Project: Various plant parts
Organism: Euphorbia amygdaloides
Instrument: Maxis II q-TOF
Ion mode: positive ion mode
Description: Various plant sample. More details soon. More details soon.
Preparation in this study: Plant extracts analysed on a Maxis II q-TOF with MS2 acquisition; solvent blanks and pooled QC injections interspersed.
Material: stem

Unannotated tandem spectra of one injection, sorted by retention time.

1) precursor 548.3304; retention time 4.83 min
m/z        Relative
71.048     5
171.082    3
183.119    4
211.114    4
225.130    4
253.125    4
267.176    13
268.182    3
277.160    40
278.163    6
295.171    100
296.175    21
297.178    3
313.179    15
314.182    6
337.180    50
338.179    12
355.192    18
365.213    24
366.215    11
383.221    30
384.225    5
425.237    7
426.238    3
443.243    59
444.246    22
445.241    3
548.331    13

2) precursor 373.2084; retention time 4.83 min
m/z        Relative
83.049     5
119.086    4
121.104    4
137.098    4
143.069    7
147.083    4
161.099    10
189.091    12
190.098    3
199.112    6
225.129    6
227.145    8
228.154    4
239.108    7
243.139    4
253.124    6
267.177    10
271.135    5
277.160    14
285.187    13
295.171    44
296.171    10
313.181    100
313.226    4
314.180    20
315.194    44
337.175    4
373.203    8

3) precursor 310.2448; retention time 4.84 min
m/z        Relative
107.049    28
149.061    44
150.064    5
181.088    100
182.091    14
237.151    17
238.153    3

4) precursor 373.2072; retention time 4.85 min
m/z        Relative
143.071    4
143.085    4
159.082    9
161.097    16
171.087    4
173.097    7
187.117    5
189.093    21
199.113    7
203.109    4
225.131    5
227.145    11
239.108    6
241.122    4
243.142    4
253.126    11
267.175    22
271.132    4
277.160    8
285.187    7
295.172    61
295.214    6
296.171    9
313.181    100
314.184    26
315.193    41
316.196    6
337.179    5

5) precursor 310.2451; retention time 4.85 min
m/z        Relative
107.050    28
149.061    46
150.066    4
181.088    100
182.090    10
237.150    18
238.155    3

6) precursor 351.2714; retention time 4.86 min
m/z        Relative
107.048    23
121.112    6
124.975    6
133.087    16
133.103    16
144.959    5
149.063    9
175.152    5
181.088    100
183.061    5
217.974    5
232.981    7
233.075    8
237.149    25
246.210    7
270.153    6
270.892    7
272.215    6
273.217    6
288.973    5
293.127    9
293.175    31
307.038    5
316.840    6
317.251    5
322.902    6
333.202    6
349.289    7

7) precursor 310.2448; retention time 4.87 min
m/z        Relative
107.050    30
149.061    47
150.064    4
181.088    100
182.091    13
237.150    20
238.153    4

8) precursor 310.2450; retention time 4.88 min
m/z        Relative
107.049    29
149.060    40
150.065    4
181.088    100
182.091    11
237.150    19
238.153    4

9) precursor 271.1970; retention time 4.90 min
m/z        Relative
81.033     4
92.898     3
99.045     100
100.048    7
113.061    12
124.043    3
124.075    6
125.086    3
125.130    2
140.956    3
141.056    33
142.055    3
142.082    4
184.964    2
189.066    3
191.111    4
197.119    6
205.959    3
210.937    5
211.065    3
211.097    3
223.048    3
233.974    3
253.158    2
254.165    2
255.235    6
256.165    2
266.915    2

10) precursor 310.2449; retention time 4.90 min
m/z        Relative
107.049    28
108.052    2
149.061    42
150.064    4
181.088    100
182.090    11
237.150    20
238.152    3

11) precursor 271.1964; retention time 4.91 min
m/z        Relative
71.084     4
81.036     3
85.027     3
91.026     4
95.082     3
98.897     3
99.045     100
99.085     3
100.047    19
101.060    4
113.063    4
113.142    4
123.069    3
124.074    3
141.055    32
142.060    4
192.140    3
197.120    10
210.964    3
211.022    3
211.146    3
211.967    2
213.130    4
252.065    3
253.152    4
253.256    3
254.155    2
255.132    4

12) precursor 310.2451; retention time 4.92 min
m/z        Relative
107.049    32
108.053    3
149.061    40
150.065    4
181.088    100
182.091    12
237.150    21
238.154    3

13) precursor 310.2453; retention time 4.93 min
m/z        Relative
107.050    29
149.061    40
150.064    3
181.088    100
182.090    13
237.151    23
238.152    3
310.241    2

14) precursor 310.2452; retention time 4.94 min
m/z        Relative
107.049    28
149.061    39
150.063    3
181.088    100
182.091    12
237.150    23
238.153    4

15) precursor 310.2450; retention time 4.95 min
m/z        Relative
107.049    28
108.052    2
149.061    41
150.064    4
181.088    100
182.091    13
237.150    23
238.152    4

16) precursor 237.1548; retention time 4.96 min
m/z        Relative
107.049    100
113.055    7
116.046    9
149.061    91
163.119    11
178.094    8
181.087    49
182.079    20
189.063    13
194.963    5
196.967    6
202.094    8
210.211    7
219.179    35
220.045    9
220.198    8
221.155    8

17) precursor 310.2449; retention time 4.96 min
m/z        Relative
107.049    28
149.061    40
150.063    5
181.088    100
182.091    13
237.150    20
238.153    3

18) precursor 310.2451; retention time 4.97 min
m/z        Relative
107.049    27
108.052    2
149.061    39
150.063    4
181.087    100
182.091    12
237.150    23
238.153    4

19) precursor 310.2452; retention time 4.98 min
m/z        Relative
107.049    24
149.061    38
150.064    4
181.088    100
182.091    11
237.150    24
238.153    3

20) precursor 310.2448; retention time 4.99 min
m/z        Relative
107.049    25
108.054    2
149.061    40
150.065    3
181.088    100
182.092    11
237.150    23
238.153    3

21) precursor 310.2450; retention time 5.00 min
m/z        Relative
107.049    24
149.062    41
150.064    4
181.088    100
182.091    12
237.151    21
238.154    4

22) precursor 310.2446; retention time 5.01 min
m/z        Relative
107.050    24
108.053    4
149.061    48
150.066    3
181.088    100
182.090    10
237.152    18
238.157    2

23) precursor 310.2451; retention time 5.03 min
m/z        Relative
107.050    29
149.061    35
150.065    4
181.088    100
182.091    10
237.152    13

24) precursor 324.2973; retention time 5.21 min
m/z        Relative
79.051     9
81.070     62
83.087     14
95.085     71
107.085    9
109.100    36
121.099    16
123.119    22
133.103    16
135.120    16
137.095    11
137.132    23
149.137    19
151.151    12
161.133    27
163.152    15
165.162    10
172.137    16
175.151    15
212.165    16
228.196    14
245.226    44
263.238    58
264.236    9
306.278    60
307.208    9
307.263    100
308.273    17

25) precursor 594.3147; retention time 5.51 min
m/z        Relative
124.041    100
125.042    7
163.078    4
173.099    2
267.178    3
295.172    14
296.176    2
313.183    13
314.185    5
383.223    6
594.308    16

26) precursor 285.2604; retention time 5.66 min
m/z        Relative
95.084     4
109.099    3
113.132    3
138.092    100
139.096    14
156.103    59
157.108    6
174.117    4
268.226    3
269.242    3

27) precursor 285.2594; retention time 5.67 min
m/z        Relative
71.083     4
83.087     3
94.067     2
94.914     3
135.911    2
138.092    100
139.097    11
156.104    96
157.106    9
174.104    3
175.101    2
185.135    2
197.132    2
207.183    3
212.120    3
268.229    5
269.249    4

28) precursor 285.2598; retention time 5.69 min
m/z        Relative
71.083     2
93.073     2
110.096    6
138.092    100
139.096    8
156.103    74
157.105    8
174.112    6
268.222    3

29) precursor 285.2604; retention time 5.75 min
m/z        Relative
71.083     3
110.096    3
113.133    4
138.092    100
138.125    3
139.095    7
156.103    73
157.107    12

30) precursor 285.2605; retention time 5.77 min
m/z        Relative
71.085     4
110.096    7
113.133    4
138.092    100
139.096    11
156.104    86
157.111    6
174.119    3
268.234    5

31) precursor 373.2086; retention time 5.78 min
m/z        Relative
119.087    6
125.063    7
137.095    6
155.110    17
156.113    4
159.082    4
161.097    8
163.116    4
171.088    4
182.119    100
183.121    27
185.082    19
189.092    16
199.114    4
211.112    5
227.141    6
239.111    4
253.119    4
267.180    13
271.135    4
277.163    9
285.184    4
295.171    43
296.171    9
313.181    97
314.188    23
337.179    7
355.191    4

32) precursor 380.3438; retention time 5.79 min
m/z        Relative
85.099     2
89.061     27
107.072    3
111.119    4
124.044    5
133.087    29
169.195    4
177.114    17
195.125    36
196.131    4
213.219    2
257.248    6
363.310    100
364.316    24
365.319    4

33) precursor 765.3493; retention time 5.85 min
m/z        Relative
106.030    11
107.050    23
124.040    40
149.097    100
150.101    9
275.143    6
293.156    31
295.136    9
311.165    15
335.161    6
398.174    17
399.181    7
416.184    27
417.189    6
434.196    85
435.198    20
458.194    12
476.201    19
477.204    6
539.216    7
557.226    19
558.230    9
582.281    6
599.234    22
600.240    7
642.303    6
705.317    20
706.315    9

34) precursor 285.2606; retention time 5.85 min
m/z        Relative
110.096    3
113.134    3
138.092    100
139.095    11
156.103    70
157.107    4
174.114    3
268.226    3

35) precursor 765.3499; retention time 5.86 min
m/z        Relative
106.028    15
107.050    28
124.040    32
149.097    100
150.100    11
265.160    6
293.154    31
294.160    6
295.131    7
311.167    16
312.176    5
335.163    6
398.177    17
399.181    4
416.187    23
417.189    8
434.196    94
435.200    29
458.197    8
476.208    20
477.207    5
539.212    7
557.230    23
558.234    7
599.236    22
600.242    5
705.316    22
706.319    10

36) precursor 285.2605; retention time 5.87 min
m/z        Relative
71.084     3
95.085     2
110.097    3
111.080    3
113.133    3
138.093    100
139.096    10
156.103    73
157.108    12
174.114    5
268.222    4

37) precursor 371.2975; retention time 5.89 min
m/z        Relative
136.113    17
137.097    3
155.107    23
155.139    2
156.111    3
164.109    13
182.119    100
183.120    11
200.130    96
201.134    16
242.140    29
243.139    2
294.245    2
295.169    4
312.251    14
313.182    4
313.260    3
354.265    10
355.270    3

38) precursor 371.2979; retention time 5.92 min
m/z        Relative
109.103    4
136.112    19
137.117    6
155.108    23
164.109    19
182.119    99
183.120    6
200.130    100
201.133    16
242.142    28
243.146    4
294.251    2
312.255    18
313.256    4
354.266    8

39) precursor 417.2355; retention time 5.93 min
m/z        Relative
133.100    27
145.102    29
147.118    16
149.098    24
157.103    36
159.120    24
161.097    27
167.107    20
171.118    23
175.113    27
189.128    20
209.132    23
211.151    21
221.132    28
237.163    21
239.146    41
251.182    24
255.178    13
269.193    42
279.176    68
297.185    100
298.194    24
315.197    13
339.193    15
357.208    36
358.214    17
389.231    29
390.242    16

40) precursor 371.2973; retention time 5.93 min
m/z        Relative
136.113    13
137.100    6
155.107    19
164.108    20
165.112    2
182.119    86
183.123    8
200.130    100
201.132    10
242.142    25
243.148    3
312.254    13
313.260    4
354.261    4

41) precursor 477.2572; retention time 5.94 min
m/z        Relative
121.100    7
145.102    7
147.082    10
149.098    10
157.102    8
159.120    8
167.108    18
175.113    12
187.113    8
189.131    11
199.116    8
209.123    15
211.148    9
237.164    9
239.147    9
255.177    14
269.138    7
269.193    15
279.175    33
280.183    7
297.186    44
298.188    12
339.198    11
357.206    33
389.234    8
399.220    7
417.229    100
418.229    22

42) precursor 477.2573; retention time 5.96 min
m/z        Relative
83.085     9
143.085    6
147.082    11
149.098    14
159.119    9
167.107    16
171.120    8
175.113    10
187.116    10
195.120    6
201.128    8
209.121    15
211.151    8
239.144    16
251.183    8
255.177    13
269.190    13
279.177    32
280.180    7
297.188    53
298.188    14
315.199    9
339.195    7
357.208    32
358.210    7
399.217    14
417.228    100
418.232    32

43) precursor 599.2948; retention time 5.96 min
m/z        Relative
121.102    12
133.103    11
145.103    13
147.118    10
149.096    16
157.102    31
159.119    10
161.097    15
167.109    19
171.120    12
175.115    19
187.112    10
189.129    14
195.117    10
209.124    16
211.148    15
221.134    10
237.166    22
239.143    17
255.178    17
269.191    19
279.175    46
297.186    66
339.196    15
357.207    33
358.207    10
417.227    100
418.228    30

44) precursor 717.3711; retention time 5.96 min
m/z        Relative
83.085     5
107.086    3
135.084    5
147.081    4
157.106    7
161.093    3
172.121    2
187.114    3
209.129    7
212.154    4
221.145    4
237.168    3
255.175    7
261.169    4
269.191    5
279.175    12
297.188    22
298.188    4
339.196    3
357.208    17
358.205    3
399.216    3
417.225    100
418.233    29
459.245    3
657.333    8
658.341    3
715.533    4

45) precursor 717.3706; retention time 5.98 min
m/z        Relative
109.068    3
135.087    3
145.105    4
149.096    5
163.072    3
175.113    4
187.119    3
199.114    3
221.130    3
239.143    6
240.140    3
256.186    2
269.189    5
279.178    7
280.170    3
297.188    30
298.187    6
315.197    5
339.199    4
340.201    5
357.207    17
357.240    4
358.214    6
399.207    5
417.227    100
418.231    30
419.232    5
657.340    3

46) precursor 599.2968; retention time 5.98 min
m/z        Relative
133.102    10
145.102    9
147.083    9
149.097    15
157.104    15
159.119    14
161.097    10
167.107    12
171.118    10
175.113    12
187.115    10
189.128    9
195.119    9
209.124    18
211.150    16
237.166    13
239.146    15
251.180    12
255.177    19
269.192    21
279.176    35
280.177    12
297.185    52
298.190    11
357.205    28
389.234    9
417.227    100
418.233    28

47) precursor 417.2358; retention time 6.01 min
m/z        Relative
133.100    28
145.101    33
147.118    22
149.096    18
157.103    34
159.118    30
161.097    23
167.107    14
171.118    27
173.137    17
175.112    22
189.128    22
195.120    19
209.130    21
211.148    28
221.132    21
237.164    26
239.146    29
251.179    28
255.176    22
269.192    47
279.176    79
280.180    14
297.186    100
298.190    21
339.197    20
357.208    30
389.233    34

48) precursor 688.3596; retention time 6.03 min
m/z        Relative
106.028    10
107.050    16
119.085    3
124.040    41
125.043    4
161.096    4
171.119    7
177.128    37
178.133    6
265.160    5
283.171    4
293.154    20
294.157    4
311.165    35
312.169    9
329.173    8
335.167    3
353.175    4
416.186    15
417.186    3
434.196    100
435.201    27
452.206    36
453.209    8
476.206    10
494.215    20
495.216    4
628.308    2

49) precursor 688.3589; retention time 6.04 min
m/z        Relative
106.028    9
107.048    15
119.085    3
124.040    42
125.044    4
159.082    3
161.096    3
171.117    5
177.129    37
265.159    4
275.148    3
293.155    22
294.157    4
311.164    39
312.168    9
329.176    12
353.172    3
416.186    14
417.192    4
434.196    100
435.198    29
436.199    5
452.206    41
453.211    11
476.209    13
477.212    4
494.217    21
495.220    7

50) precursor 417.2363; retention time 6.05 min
m/z        Relative
107.085    14
133.103    25
145.102    26
147.117    26
149.097    17
157.102    27
159.119    34
161.097    32
167.108    15
171.117    23
175.113    20
189.130    18
209.132    20
211.149    29
221.127    15
237.164    22
239.144    23
251.181    21
255.176    27
269.192    44
279.176    66
280.180    16
297.185    100
298.188    22
315.196    18
357.206    43
358.208    14
389.231    25

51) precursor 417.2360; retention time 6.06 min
m/z        Relative
133.102    26
145.102    29
147.081    15
147.118    20
149.097    18
157.102    29
159.118    28
161.097    27
171.118    21
175.114    16
189.128    21
195.118    16
209.132    19
211.149    16
221.131    15
237.165    33
239.144    29
251.181    27
255.175    27
269.190    43
279.175    64
280.179    14
297.185    100
298.189    23
315.195    14
339.197    13
357.206    34
389.232    25
